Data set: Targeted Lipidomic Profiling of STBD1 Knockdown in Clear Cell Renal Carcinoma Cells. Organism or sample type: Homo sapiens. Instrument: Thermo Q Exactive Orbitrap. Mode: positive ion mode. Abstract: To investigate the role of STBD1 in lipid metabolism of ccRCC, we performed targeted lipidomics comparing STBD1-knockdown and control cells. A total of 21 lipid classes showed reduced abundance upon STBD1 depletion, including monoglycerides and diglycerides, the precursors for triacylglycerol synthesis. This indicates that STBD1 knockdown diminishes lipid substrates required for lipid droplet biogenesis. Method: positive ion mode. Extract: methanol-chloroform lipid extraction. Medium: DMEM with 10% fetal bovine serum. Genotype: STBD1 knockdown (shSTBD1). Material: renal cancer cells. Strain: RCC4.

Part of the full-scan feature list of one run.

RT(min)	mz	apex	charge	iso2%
10.84	742.5362	1.4e5	1	-
10.84	579.5350	5.4e4	-	-
10.84	226.9513	5.1e4	-	-
10.86	699.5538	2.3e5	1	-
10.86	622.6614	1.4e5	1	-
10.86	942.6869	6.8e4	-	-
10.86	853.5937	6.8e4	-	-
10.86	968.7014	3.5e4	-	-
10.86	866.5914	3.2e4	-	-
10.86	754.5399	3.2e4	-	-
10.89	641.5119	2.7e5	-	-
10.89	820.6208	2.6e5	-	-
10.89	1578.1449	1.5e5	1	67
10.89	782.6495	1.5e5	-	-
10.89	636.5566	7.9e4	1	-
10.89	657.4861	5.5e4	-	-
10.89	280.2352	3.1e4	-	-
10.89	318.3003	2.9e4	-	-
10.92	756.6349	3.9e5	1	-
10.92	782.6041	2.7e5	1	-
10.92	738.6236	2.0e5	-	-
10.92	776.5583	1.9e5	1	-
10.92	786.6379	1.7e5	1	-
10.92	1582.1810	5.9e4	1	-
10.92	1604.1604	5.5e4	1	-
10.92	763.7779	3.4e4	-	-
10.92	799.5440	2.9e4	-	-
10.92	429.4056	2.9e4	-	-
10.94	1514.1149	5.9e5	1	48
10.94	776.6176	3.2e5	1	-
10.94	1536.0965	3.1e5	1	52
10.94	847.6899	2.1e5	1	-
10.94	846.6345	2.1e5	1	-
10.94	862.6305	2.1e5	1	-
10.94	824.6534	2.0e5	1	-
10.94	1558.0788	2.0e5	1	56
10.94	1556.1623	1.8e5	1	49
10.94	784.5275	1.8e5	1	-
10.94	614.5490	1.6e5	1	-
10.94	677.6922	1.6e5	-	-
10.94	1534.1812	1.3e5	1	-
10.94	1518.1483	1.2e5	1	-
10.94	665.5098	1.1e5	-	-
10.94	822.6356	1.0e5	-	-
10.94	1540.1293	9.6e4	1	-
10.94	631.5657	9.5e4	-	-
10.94	830.5231	7.0e4	-	-
10.94	809.6518	6.1e4	-	-
10.94	1501.1371	5.9e4	-	-
10.94	1562.1124	5.8e4	-	-
10.94	731.5208	4.7e4	2	-
10.94	868.6201	4.6e4	-	-
10.94	366.1392	4.4e4	-	-
10.94	674.6559	4.1e4	-	-
10.94	707.7980	4.1e4	-	-
10.94	806.5669	4.1e4	-	-
10.94	488.3015	3.9e4	-	-
10.94	681.4845	3.7e4	-	-
10.94	490.4464	3.4e4	-	-
10.94	752.6067	3.0e4	-	-
10.94	233.1897	2.9e4	-	-
10.94	330.3368	2.5e4	-	-
10.94	252.2321	2.2e4	-	-
10.97	716.5596	5.1e5	1	-
10.97	980.7014	2.6e5	-	-
10.97	794.5672	2.5e5	1	-
10.97	858.5219	2.2e5	1	-
10.97	787.6705	1.8e5	-	-
10.97	563.4430	8.5e4	1	-
10.97	369.3518	7.4e4	-	-
10.97	852.5046	6.8e4	1	-
10.97	920.4925	4.7e4	-	-
10.97	764.7760	4.5e4	-	-
10.97	994.7171	4.2e4	-	-
10.97	808.6198	4.1e4	-	-
10.97	569.4629	3.2e4	-	-
10.97	723.5317	2.7e4	-	-
10.97	274.0919	2.4e4	-	-
10.99	1287.8302	5.4e5	1	31
10.99	808.6673	2.6e5	1	-
10.99	761.6545	1.8e5	1	-
10.99	632.6346	1.6e5	1	-
10.99	812.7007	1.5e5	-	-
10.99	783.6370	1.1e5	-	-
10.99	794.6869	1.1e5	-	-
10.99	1247.8377	8.9e4	-	-
10.99	926.5099	8.5e4	1	-
10.99	738.5421	7.6e4	-	-
10.99	816.5501	7.4e4	1	-
10.99	535.5933	6.5e4	-	-
10.99	848.4927	6.0e4	1	-
10.99	628.6035	4.4e4	-	-
11.02	790.6566	1.4e5	1	-
11.02	1309.8120	1.1e5	-	-
11.02	536.6137	8.7e4	-	-
11.02	807.8228	6.7e4	-	-
11.02	994.4982	3.6e4	-	-
11.02	647.5021	3.3e4	-	-
11.02	760.5266	2.8e4	-	-
11.02	705.7351	2.4e4	-	-
11.05	804.6335	5.7e5	1	-
11.05	662.6930	1.3e5	1	-
11.05	739.5712	8.5e4	-	-
11.05	561.6089	7.1e4	-	-
11.08	406.3294	2.5e5	-	-
11.08	623.6450	1.2e5	1	-
11.08	642.5156	1.2e5	1	-
11.08	577.4807	7.0e4	-	-
11.08	821.6549	6.3e4	1	-
11.08	454.9229	6.0e4	-	-
11.10	626.5146	6.1e5	1	-
11.10	1198.0927	3.5e5	1	-
11.10	799.6707	2.0e5	1	14
11.10	732.7461	1.2e5	-	-
11.10	757.5911	8.0e4	-	-
11.10	668.4993	6.1e4	-	-
11.10	346.3332	5.2e4	-	-
11.10	733.7272	3.2e4	-	-
11.10	430.9141	3.0e4	-	-
11.10	414.2701	2.3e4	-	-
11.10	830.8027	2.1e4	-	-
11.13	609.5347	4.3e5	-	-
11.13	605.5858	1.5e5	-	-
11.13	678.5280	1.3e5	1	-
11.13	806.8198	1.2e5	-	-
11.13	599.4918	9.6e4	2	-
11.13	813.6851	8.6e4	-	-
11.13	1197.7992	6.4e4	1	-
11.13	570.5484	5.5e4	-	-
11.13	278.8933	3.8e4	-	-
11.13	740.5561	3.4e4	-	-
11.13	1175.8160	3.3e4	-	-
11.13	424.8972	2.8e4	-	-
11.13	352.8977	2.7e4	-	-
11.13	420.8853	2.5e4	-	-
11.13	812.5440	2.4e4	-	-
11.13	832.6105	2.2e4	-	-
11.16	603.4970	2.2e5	1	-
11.16	667.5281	1.9e5	1	-
11.16	848.6538	1.4e5	1	-
11.16	686.4398	5.6e4	-	-
11.16	773.6552	4.0e4	-	-
11.16	662.5727	4.0e4	-	-
11.16	683.5020	3.5e4	-	-
11.16	535.9422	3.4e4	-	-
11.16	438.1973	2.8e4	-	-
11.18	568.5672	5.3e5	1	-
11.18	798.6002	1.2e5	1	-
11.21	649.5173	3.6e5	1	-
11.21	780.5911	2.5e5	1	-
11.21	666.5804	2.1e5	1	-
11.21	565.5676	1.6e5	1	-
11.21	866.6644	1.3e5	1	-
11.21	666.6405	1.0e5	1	-
11.21	587.5495	8.5e4	1	-
11.21	804.5901	6.9e4	1	-
11.21	661.6145	5.8e4	-	-
11.21	666.6870	5.7e4	-	-
11.21	626.5879	5.6e4	-	-
11.21	644.5987	5.0e4	-	-
11.21	933.6918	4.3e4	-	-
11.21	888.6470	3.9e4	1	-
11.21	824.5562	3.9e4	-	-
11.21	835.6665	3.8e4	-	-
11.21	644.5628	2.5e4	-	-
11.24	802.6329	6.1e5	1	-
11.24	828.6488	3.2e5	1	-
11.24	1116.7787	1.9e5	1	20
11.24	630.6190	1.9e5	1	-
11.24	824.6150	1.9e5	1	14
11.24	685.4361	1.2e5	-	-
11.24	629.5127	1.1e5	1	-
11.24	665.4916	9.3e4	-	-
11.24	1224.7585	8.7e4	-	-
11.24	648.6298	8.3e4	1	-
11.24	1470.9418	8.2e4	-	-
11.24	850.6302	8.0e4	1	-
11.24	627.5360	7.6e4	-	-
11.24	1492.9252	7.4e4	1	-
11.24	733.7517	5.6e4	-	-
11.24	870.6321	5.3e4	1	-
11.24	675.5330	4.8e4	-	-
11.24	972.7362	4.7e4	-	-
11.24	1215.7325	4.5e4	-	-
11.24	892.6031	2.9e4	-	-
11.24	862.5919	2.8e4	-	-
11.24	840.5834	2.3e4	-	-
11.26	754.5755	3.5e5	1	-
11.26	794.6041	3.4e5	1	-
11.26	660.6772	5.7e4	1	-
11.26	790.5621	4.9e4	-	-
11.26	385.2946	2.2e4	-	-
11.26	701.4102	2.2e4	-	-
11.29	806.6487	3.8e5	1	17
11.29	1130.7553	3.4e5	1	27
11.29	1108.7732	3.2e5	1	23
11.29	758.6512	2.1e5	1	-
11.29	784.6669	1.4e5	1	-
11.29	536.6136	1.3e5	-	-
11.29	1090.7628	4.7e4	-	-
11.29	848.6171	3.2e4	-	-
11.32	731.7146	1.3e5	1	-
11.32	717.5655	1.0e5	-	-
11.32	1267.8633	9.6e4	-	-
11.32	1289.8459	6.9e4	-	-
11.32	776.7720	5.7e4	1	-
11.32	713.7038	3.6e4	-	-
11.32	239.2249	2.3e4	-	-
11.35	691.5283	2.5e5	1	-
11.35	828.5894	2.1e5	1	-
11.35	850.5715	1.3e5	1	20
11.35	686.5731	9.8e4	-	-
11.35	707.4991	8.2e4	-	-
11.35	918.5570	3.2e4	-	-
11.35	243.1228	2.5e4	-	-
11.38	899.7396	9.8e4	1	-
11.38	602.5489	8.1e4	-	-
11.38	822.6015	3.7e4	-	-
11.38	906.5789	2.6e4	-	-
11.40	618.5803	2.8e5	1	-
11.40	783.6095	6.6e4	-	-
11.43	796.6659	2.0e5	1	-
11.43	1156.7711	1.7e5	1	-
11.43	1134.7892	1.7e5	-	-
11.43	828.6931	1.1e5	-	-
11.43	778.6556	1.0e5	-	-
11.43	838.5916	8.6e4	1	-
11.43	666.6400	7.1e4	-	-
11.43	810.6820	6.2e4	-	-
11.43	834.6228	4.8e4	-	-
11.43	932.5949	3.3e4	-	-
11.43	854.6637	2.6e4	-	-
11.46	704.5593	4.4e5	1	-
11.46	850.6703	3.9e5	1	17
11.46	726.5409	1.2e5	1	-
11.46	864.6073	1.2e5	1	-
11.46	748.5264	7.2e4	-	-
11.46	830.5628	2.7e4	-	-
11.48	792.6327	2.1e5	1	-
11.48	824.6563	1.8e5	1	-
11.48	611.5618	1.4e5	-	-
11.48	636.6407	1.3e5	-	-
11.48	812.5939	1.1e5	1	-
11.48	480.5143	1.1e5	-	-
11.48	798.5999	9.0e4	-	-
11.48	785.2331	8.4e4	-	-
11.48	854.5794	5.5e4	1	39
11.48	646.5976	4.0e4	-	-
11.48	271.1904	2.8e4	-	-
11.48	628.5001	2.5e4	-	-
11.48	536.1662	2.5e4	-	-
11.48	881.5973	2.2e4	-	-
11.48	815.8195	2.2e4	-	-
11.51	954.7248	4.1e5	1	23
11.51	630.6188	3.1e5	1	-
11.51	693.5409	2.6e5	1	13
11.51	756.5907	2.3e5	1	-
11.51	648.6292	1.8e5	1	-
11.51	1010.6912	1.6e5	-	-
11.51	832.6643	1.5e5	1	-
11.51	1062.7053	1.3e5	-	-
11.51	822.6349	1.0e5	-	-
11.51	1052.6771	9.1e4	-	-
11.51	688.5877	9.0e4	-	-
11.51	709.5172	7.5e4	1	-
11.51	654.5812	7.2e4	-	-
11.51	830.6029	6.4e4	1	-
11.51	918.6955	5.6e4	-	-
11.51	916.6799	4.4e4	1	-
11.51	768.5234	3.4e4	-	-
11.51	900.4858	3.0e4	-	-
11.51	811.6840	2.8e4	-	-
11.51	904.4972	2.8e4	-	-
11.51	791.5655	2.7e4	-	-
11.51	477.3802	2.5e4	-	-
11.51	328.2566	2.4e4	-	-
11.51	890.6634	2.1e4	-	-
11.54	774.5404	5.4e5	1	-
11.54	808.6217	2.8e5	1	-
11.54	677.5700	2.6e5	1	-
11.54	842.5270	1.4e5	1	-
11.54	589.5558	1.2e5	1	-
11.54	593.4550	1.1e5	-	-
11.54	480.3088	1.0e5	-	-
11.54	369.3516	8.3e4	-	-
11.54	831.6950	7.8e4	1	-
11.54	462.2980	7.6e4	-	-
11.54	801.6894	6.6e4	-	-
11.54	832.4980	5.7e4	-	-
11.54	1460.1424	5.1e4	1	-
11.54	836.5096	4.9e4	-	-
11.54	428.3851	4.4e4	-	-
11.54	781.5897	4.3e4	-	-
11.54	392.2901	3.9e4	-	-
11.54	549.4863	3.6e4	-	-
11.54	978.5010	3.0e4	-	-
11.57	928.7091	1.5e5	1	-
11.57	604.6033	9.5e4	-	-
11.57	910.5135	6.6e4	1	-
11.57	575.5017	3.9e4	-	-
11.57	859.5171	2.9e4	-	-
11.59	719.5582	1.5e5	1	-
11.59	625.5175	1.1e5	1	-
11.59	644.5959	6.6e4	-	-
11.59	714.6042	6.1e4	-	-
11.59	681.6875	3.8e4	-	-
11.62	651.5326	4.6e5	1	-
11.62	706.5750	4.1e5	1	13
11.62	607.4705	3.6e5	1	10
11.62	800.6529	3.2e5	1	11
11.62	659.4840	2.6e5	1	-
11.62	1158.7863	2.4e5	1	-
11.62	1136.8048	2.1e5	1	-
11.62	551.5040	1.5e5	1	-
11.62	629.5508	1.3e5	-	-
11.62	728.5571	9.8e4	-	-
11.62	586.5409	6.6e4	-	-
11.62	649.4550	6.4e4	-	-
11.62	653.4669	5.3e4	-	-
11.62	460.2697	5.1e4	-	-
11.62	721.4539	4.0e4	-	-
11.62	576.4183	3.7e4	-	-
11.62	536.4434	2.4e4	-	-
11.64	665.6925	6.4e5	1	11
11.64	563.6246	8.6e4	-	-
11.64	778.5729	6.2e4	1	-
11.64	677.5454	4.4e4	-	-
11.64	474.2857	4.1e4	-	-
11.64	395.9071	3.4e4	-	-
11.64	243.1228	2.7e4	-	-
11.64	961.6135	2.3e4	-	-
11.67	1186.0196	3.1e5	1	-
11.67	903.6549	1.8e5	1	13
11.67	872.6397	1.6e5	1	29
11.67	1132.7708	1.1e5	1	-
11.67	1110.7869	9.7e4	-	-
11.67	758.6048	8.8e4	1	-
11.67	893.6258	6.7e4	-	-
11.67	971.6426	4.9e4	-	-
11.67	350.2668	4.6e4	-	-
11.67	314.2770	3.8e4	-	-
11.67	676.4738	3.1e4	-	-
11.67	800.5547	2.9e4	-	-
11.67	489.9451	2.2e4	-	-
11.70	633.4860	4.9e5	1	14
11.70	662.5723	3.2e5	1	-
11.70	651.5545	2.0e5	-	-
11.70	612.5569	1.6e5	1	-
11.70	868.6053	1.5e5	1	-
11.70	577.5202	6.9e4	-	-
11.70	661.6138	4.3e4	-	-
11.70	859.8097	3.0e4	-	-
11.70	897.6361	2.5e4	-	-
11.70	291.1946	2.4e4	-	-
11.70	372.3474	2.3e4	-	-
11.70	239.1640	2.2e4	-	-
11.70	733.5594	2.2e4	-	-
11.73	846.6229	4.6e5	1	14
11.73	809.6518	4.2e5	1	13
11.73	754.5723	3.8e5	1	-
11.73	693.5425	3.3e5	1	-
11.73	1212.0353	2.8e5	1	-
11.73	776.5545	2.0e5	1	-
11.73	693.5660	1.8e5	1	-
11.73	812.6168	1.7e5	1	-
11.73	683.5018	1.6e5	1	78
11.73	339.2895	1.4e5	1	-
11.73	688.5867	1.0e5	-	-
11.73	286.2377	7.6e4	-	-
11.73	591.5712	7.4e4	1	-
11.73	844.5417	5.7e4	1	-
11.73	877.6392	4.9e4	1	-
11.73	920.6429	3.2e4	-	-
11.73	649.5387	3.2e4	-	-
11.73	414.2700	3.0e4	-	-
11.73	795.6465	2.5e4	-	-
11.75	838.6306	3.4e5	1	-
11.75	739.7168	3.1e5	1	15
11.75	625.6415	2.2e5	1	-
11.75	1238.0510	9.5e4	1	-
11.75	717.7877	7.5e4	-	-
11.75	890.5869	6.4e4	1	-
11.75	337.8496	5.0e4	-	-
11.75	663.6766	5.0e4	-	-
11.75	716.7341	4.6e4	-	-
11.75	826.6675	4.4e4	-	-
11.75	1456.4429	4.0e4	1	-
11.75	912.5691	3.4e4	-	-
11.75	272.9697	2.6e4	-	-
11.75	783.6093	2.5e4	-	-
11.75	239.2005	2.3e4	-	-
11.78	659.5018	3.6e5	1	12
11.78	864.6462	1.8e5	1	-
11.78	638.5730	1.7e5	1	-
11.78	677.5705	8.7e4	-	-
11.78	906.6184	8.5e4	1	-
11.78	711.5158	4.7e4	-	-
11.78	603.5360	3.8e4	-	-
11.78	896.5883	2.7e4	1	-
11.80	820.6634	2.0e5	1	-
